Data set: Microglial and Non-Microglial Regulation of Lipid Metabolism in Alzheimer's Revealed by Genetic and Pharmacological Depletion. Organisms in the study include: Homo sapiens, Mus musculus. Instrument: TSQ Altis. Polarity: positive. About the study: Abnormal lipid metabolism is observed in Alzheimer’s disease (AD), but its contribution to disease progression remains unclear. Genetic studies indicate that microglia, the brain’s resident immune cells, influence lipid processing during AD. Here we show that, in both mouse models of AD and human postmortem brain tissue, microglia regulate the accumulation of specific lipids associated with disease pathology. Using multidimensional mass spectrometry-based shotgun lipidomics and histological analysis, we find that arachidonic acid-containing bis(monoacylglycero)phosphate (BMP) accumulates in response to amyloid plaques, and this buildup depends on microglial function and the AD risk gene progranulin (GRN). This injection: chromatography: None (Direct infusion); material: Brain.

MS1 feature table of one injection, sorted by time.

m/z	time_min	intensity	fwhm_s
893.0	5.89	9.6e4	6
710.5	5.90	2.8e5	22
674.1	5.90	2.8e5	7
783.0	5.90	2.6e5	4
856.6	5.90	2.3e5	8
944.4	5.90	2.1e5	8
697.8	5.90	1.8e5	27
951.2	5.90	1.8e5	14
992.6	5.90	1.5e5	29
971.8	5.90	1.4e5	8
894.8	5.90	1.4e5	12
916.5	5.91	3.3e5	10
903.6	5.91	2.8e5	4
880.1	5.91	2.8e5	5
747.1	5.91	2.6e5	16
990.6	5.91	2.6e5	5
810.1	5.91	2.3e5	10
863.4	5.91	2.1e5	66
983.0	5.91	1.6e5	4
657.7	5.91	1.5e5	7
987.1	5.91	1.5e5	8
964.4	5.91	1.3e5	10
674.9	5.93	3.0e5	7
897.9	5.93	2.4e5	18
731.9	5.93	2.2e5	8
864.2	5.93	2.2e5	17
875.5	5.93	2.0e5	27
602.1	5.93	2.0e5	10
929.0	5.93	1.7e5	4
623.5	5.94	2.6e5	12
704.4	5.94	2.6e5	20
720.9	5.94	2.2e5	8
857.0	5.94	1.8e5	14
856.0	5.94	1.7e5	6
979.9	5.94	1.6e5	18
886.9	5.94	1.6e5	8
914.3	5.95	3.0e5	6
701.0	5.95	2.5e5	12
758.9	5.95	2.3e5	12
673.2	5.95	2.1e5	5
617.6	5.95	2.0e5	6
829.2	5.95	1.9e5	14
702.7	5.95	1.8e5	6
678.0	5.95	1.7e5	3
979.1	5.95	1.5e5	6
764.1	5.97	3.2e5	6
617.1	5.97	3.0e5	35
731.1	5.97	2.9e5	7
715.9	5.97	2.1e5	8
953.5	5.97	2.0e5	31
905.1	5.97	2.0e5	14
715.1	5.97	1.8e5	14
919.5	5.97	1.8e5	14
985.5	5.97	1.8e5	16
927.8	5.97	1.7e5	22
996.2	5.97	1.7e5	15
976.9	5.97	1.6e5	21
988.9	5.97	1.5e5	25
888.9	5.98	2.5e5	13
656.9	5.98	2.2e5	14
705.7	5.98	1.9e5	6
976.6	5.98	1.9e5	14
980.6	5.98	1.7e5	28
758.0	5.98	1.2e5	6
668.3	5.99	3.1e5	24
649.1	5.99	2.8e5	18
890.5	5.99	2.7e5	23
865.2	5.99	2.4e5	12
872.8	5.99	2.2e5	15
830.9	5.99	2.2e5	7
715.4	5.99	2.2e5	18
978.2	5.99	1.8e5	6
704.1	5.99	1.7e5	16
833.0	5.99	1.7e5	6
900.1	5.99	1.5e5	3
999.0	5.99	1.4e5	9
826.8	5.99	1.4e5	7
645.7	6.01	2.2e5	14
665.2	6.01	1.9e5	7
876.8	6.01	1.8e5	10
941.5	6.01	1.8e5	24
906.5	6.01	1.8e5	22
950.9	6.01	1.8e5	6
959.1	6.01	1.5e5	10
858.9	6.01	1.4e5	6
687.3	6.02	3.1e5	39
937.5	6.02	3.0e5	21
893.5	6.02	2.9e5	25
718.6	6.02	2.6e5	22
936.6	6.02	2.6e5	10
744.8	6.02	2.5e5	13
662.4	6.02	2.4e5	22
716.8	6.02	2.3e5	20
846.9	6.02	2.0e5	9
917.3	6.02	1.9e5	22
915.1	6.02	1.9e5	11
970.4	6.02	1.7e5	35
698.7	6.02	1.5e5	11
891.9	6.02	1.5e5	13
926.9	6.02	1.4e5	6
661.3	6.03	3.3e5	34
727.7	6.03	3.2e5	6
733.8	6.03	2.4e5	18
915.6	6.03	2.3e5	29
962.9	6.03	2.1e5	18
856.4	6.03	1.9e5	12
876.0	6.03	1.7e5	18
859.8	6.03	1.6e5	10
972.5	6.03	1.5e5	25
995.1	6.03	1.4e5	30
882.8	6.03	1.3e5	6
614.7	6.05	2.3e5	14
834.2	6.05	2.0e5	7
667.7	6.05	1.8e5	11
965.6	6.05	1.6e5	67
958.3	6.05	1.1e5	6
780.3	6.06	3.2e5	6
664.3	6.06	2.7e5	14
894.5	6.06	2.6e5	7
729.3	6.06	2.6e5	34
762.8	6.06	2.2e5	8
993.8	6.06	2.1e5	12
869.5	6.06	1.8e5	15
998.2	6.06	1.6e5	18
625.0	6.07	3.4e5	3
760.2	6.07	2.8e5	6
672.3	6.07	2.3e5	35
662.8	6.07	1.8e5	3
875.1	6.07	1.8e5	14
924.0	6.07	1.5e5	26
883.8	6.07	1.4e5	6
994.3	6.07	1.3e5	26
845.9	6.09	2.0e5	6
745.7	6.09	2.0e5	4
749.9	6.09	1.9e5	17
852.8	6.09	1.9e5	12
939.7	6.09	1.9e5	14
878.2	6.09	1.7e5	5
961.4	6.09	1.7e5	12
845.0	6.09	1.7e5	6
870.8	6.09	1.6e5	9
673.6	6.10	2.7e5	8
627.7	6.10	2.2e5	7
902.9	6.10	2.0e5	10
955.1	6.10	2.0e5	26
879.7	6.10	1.9e5	6
957.4	6.10	1.6e5	19
658.3	6.11	2.7e5	11
897.4	6.11	2.7e5	12
976.4	6.11	1.6e5	15
886.8	6.11	1.5e5	6
983.0	6.11	1.2e5	13
721.6	6.13	3.4e5	3
975.3	6.13	1.6e5	9
926.1	6.13	1.6e5	16
911.7	6.14	3.1e5	3
734.8	6.14	2.9e5	7
822.8	6.14	2.4e5	7
832.1	6.14	2.1e5	9
877.7	6.14	2.0e5	8
667.0	6.14	1.9e5	11
981.1	6.14	1.2e5	9
811.7	6.15	3.4e5	9
887.8	6.15	2.4e5	19
977.7	6.15	2.2e5	8
708.8	6.15	1.8e5	10
981.5	6.15	1.8e5	27
991.8	6.15	1.6e5	7
895.8	6.15	1.4e5	9
962.9	6.15	1.4e5	3
949.7	6.17	2.3e5	5
648.8	6.17	2.1e5	3
909.4	6.17	2.1e5	36
933.2	6.17	1.9e5	6
706.8	6.17	1.5e5	9
665.4	6.18	3.2e5	11
660.9	6.18	2.6e5	24
605.5	6.18	2.3e5	6
884.3	6.18	2.0e5	19
912.6	6.18	1.7e5	22
925.6	6.18	1.6e5	9
968.9	6.18	1.4e5	7
744.3	6.19	2.8e5	18
898.5	6.19	2.1e5	32
674.0	6.19	2.1e5	5
715.7	6.19	1.9e5	16
989.4	6.19	1.2e5	6
709.2	6.21	3.4e5	38
748.6	6.21	2.8e5	8
970.7	6.21	2.6e5	9
862.2	6.21	2.0e5	18
671.8	6.21	2.0e5	10
938.8	6.21	1.9e5	8
688.9	6.22	2.4e5	19
922.6	6.22	2.0e5	10
905.2	6.22	1.5e5	7
959.0	6.22	1.2e5	10
881.4	6.23	2.1e5	38
861.1	6.23	2.0e5	7
868.1	6.23	1.8e5	8
992.4	6.23	1.4e5	8
865.5	6.25	3.4e5	10
730.1	6.25	2.4e5	16
656.5	6.25	2.2e5	6
618.7	6.25	2.2e5	20
698.7	6.25	2.1e5	5
686.1	6.25	2.1e5	16
758.0	6.25	1.8e5	8
703.6	6.26	3.4e5	8
909.6	6.26	2.3e5	6
983.5	6.26	1.8e5	8
726.9	6.26	1.6e5	5
973.3	6.26	1.6e5	7
624.4	6.27	2.4e5	11
944.0	6.27	2.2e5	10
940.0	6.27	2.2e5	16
758.8	6.27	2.0e5	6
677.9	6.27	2.0e5	14
690.9	6.27	2.0e5	13
963.3	6.27	1.9e5	6
773.1	6.27	1.9e5	21
926.8	6.27	1.6e5	15
960.9	6.27	1.3e5	20
847.9	6.27	1.3e5	7
627.9	6.29	2.5e5	6
903.5	6.29	1.9e5	11
657.9	6.29	1.7e5	6
895.1	6.29	1.6e5	11
602.7	6.30	2.0e5	6
928.2	6.30	1.9e5	10
826.0	6.30	1.8e5	14
614.6	6.30	1.7e5	7
998.2	6.30	1.1e5	4
709.6	6.31	2.5e5	21
697.8	6.31	2.4e5	9
830.1	6.31	2.3e5	12
916.5	6.31	2.2e5	34
644.9	6.31	2.1e5	7
662.8	6.31	1.9e5	8
844.0	6.31	1.6e5	4
616.7	6.33	2.5e5	14
658.5	6.33	2.1e5	9
668.1	6.33	2.0e5	10
678.6	6.33	1.4e5	6
869.6	6.34	1.9e5	15
717.0	6.34	1.9e5	7
967.7	6.34	1.4e5	10
979.1	6.34	1.3e5	17
778.8	6.35	2.8e5	9
649.5	6.35	2.1e5	5
843.2	6.35	1.8e5	15
978.5	6.35	1.7e5	26
963.7	6.35	1.6e5	13
897.0	6.35	1.6e5	6
967.0	6.35	1.4e5	5
718.4	6.37	3.2e5	6
887.5	6.37	3.2e5	16
721.8	6.37	2.9e5	6
913.8	6.37	2.7e5	30
732.3	6.38	2.7e5	18
927.3	6.38	2.5e5	12
700.8	6.38	2.2e5	7
612.8	6.38	2.1e5	9
777.8	6.38	2.1e5	6
674.0	6.38	2.0e5	4
870.4	6.38	2.0e5	54
873.1	6.38	1.7e5	6
918.6	6.38	1.6e5	21
905.3	6.38	1.6e5	7
968.8	6.38	1.5e5	18
974.2	6.38	1.4e5	10
982.9	6.38	1.1e5	7
909.4	6.39	3.2e5	9
634.8	6.39	2.4e5	6
660.0	6.39	2.1e5	4
939.0	6.39	1.7e5	10
900.1	6.39	1.7e5	9
934.7	6.39	1.4e5	6
750.4	6.41	3.0e5	18
749.0	6.41	2.8e5	18
807.1	6.41	2.4e5	11
919.4	6.41	2.3e5	18
714.8	6.41	1.9e5	20
882.9	6.41	1.6e5	14
862.9	6.41	1.6e5	10
988.6	6.41	1.6e5	13
980.5	6.41	1.5e5	18
964.3	6.41	1.1e5	8
746.5	6.42	2.7e5	30
755.8	6.42	2.3e5	15
641.7	6.42	1.9e5	4
885.1	6.42	1.3e5	6
995.9	6.42	1.2e5	6
917.4	6.43	2.5e5	32
665.5	6.43	2.5e5	14
727.0	6.43	2.3e5	14
902.9	6.43	2.0e5	18
675.6	6.43	2.0e5	8
915.9	6.43	1.8e5	10
977.8	6.43	1.7e5	20
969.3	6.43	1.6e5	50
989.3	6.43	1.6e5	17
869.8	6.43	1.6e5	9
890.8	6.43	1.5e5	4
844.5	6.45	2.5e5	12
729.4	6.45	2.5e5	10
662.0	6.45	2.3e5	28
973.7	6.45	2.3e5	14
660.4	6.45	2.3e5	36
875.4	6.45	2.2e5	38
975.4	6.45	2.0e5	13
924.1	6.45	1.5e5	6
623.0	6.46	2.9e5	16
674.3	6.46	2.5e5	6
650.5	6.46	2.4e5	14
601.8	6.46	2.4e5	4
609.8	6.46	2.4e5	7
822.4	6.47	3.0e5	35
705.3	6.47	2.9e5	34
666.4	6.47	2.8e5	18
702.8	6.47	2.7e5	14
716.4	6.47	2.4e5	42
903.6	6.47	2.2e5	20
988.0	6.47	1.5e5	6
923.1	6.47	1.5e5	7
987.0	6.47	1.0e5	14
731.4	6.49	2.9e5	50
645.8	6.49	2.9e5	6
954.5	6.49	2.8e5	5
623.2	6.49	2.7e5	19
847.2	6.49	2.1e5	4
689.0	6.49	2.1e5	21
899.7	6.49	2.1e5	5
894.6	6.49	1.9e5	22
672.6	6.49	1.9e5	4
958.3	6.49	1.5e5	22
971.1	6.49	1.4e5	9
868.4	6.50	3.3e5	18
887.2	6.50	3.2e5	4
610.5	6.50	2.4e5	8
620.7	6.50	2.3e5	8
746.0	6.50	2.3e5	14
829.8	6.50	1.7e5	8
624.1	6.51	2.8e5	20
603.6	6.51	2.4e5	18
660.7	6.51	2.2e5	10
878.5	6.51	2.2e5	38
859.1	6.51	1.8e5	16
885.8	6.51	1.7e5	29
984.9	6.51	1.3e5	38
622.7	6.53	2.6e5	6
936.4	6.53	2.0e5	38
685.0	6.53	2.0e5	10
836.1	6.53	1.9e5	9
882.1	6.53	1.6e5	19
997.9	6.53	1.3e5	10
677.0	6.54	2.3e5	7
958.0	6.54	2.1e5	17
776.8	6.54	2.1e5	9
844.3	6.54	2.0e5	5
952.6	6.54	2.0e5	14
860.0	6.54	1.9e5	8
913.4	6.54	1.5e5	14
872.5	6.55	3.4e5	13
966.8	6.55	2.8e5	7
762.6	6.55	2.7e5	6
862.1	6.55	2.6e5	14
729.7	6.55	2.1e5	9
952.3	6.55	2.1e5	51
965.2	6.55	1.9e5	16
979.5	6.55	1.8e5	15
876.1	6.55	1.8e5	10
919.0	6.57	2.6e5	11
787.0	6.57	2.2e5	5
882.6	6.57	1.8e5	19
728.2	6.57	1.7e5	6
964.5	6.57	1.7e5	40
873.1	6.57	1.5e5	6
721.7	6.57	1.3e5	7
676.3	6.58	2.7e5	37
688.2	6.58	2.6e5	21
732.8	6.58	2.1e5	9
853.8	6.58	1.5e5	7
888.1	6.58	1.5e5	10
994.6	6.59	3.2e5	8
901.6	6.59	3.0e5	78
687.5	6.59	2.7e5	23
690.9	6.59	2.3e5	12
864.9	6.59	1.7e5	5
950.3	6.59	1.7e5	26
900.3	6.61	3.4e5	7
839.2	6.61	2.9e5	7
656.9	6.61	2.7e5	22
668.2	6.61	2.4e5	21
870.3	6.61	1.8e5	13
846.1	6.61	1.8e5	6
891.1	6.61	1.6e5	10
979.0	6.61	1.4e5	7
685.3	6.62	3.0e5	71
619.8	6.62	2.3e5	7
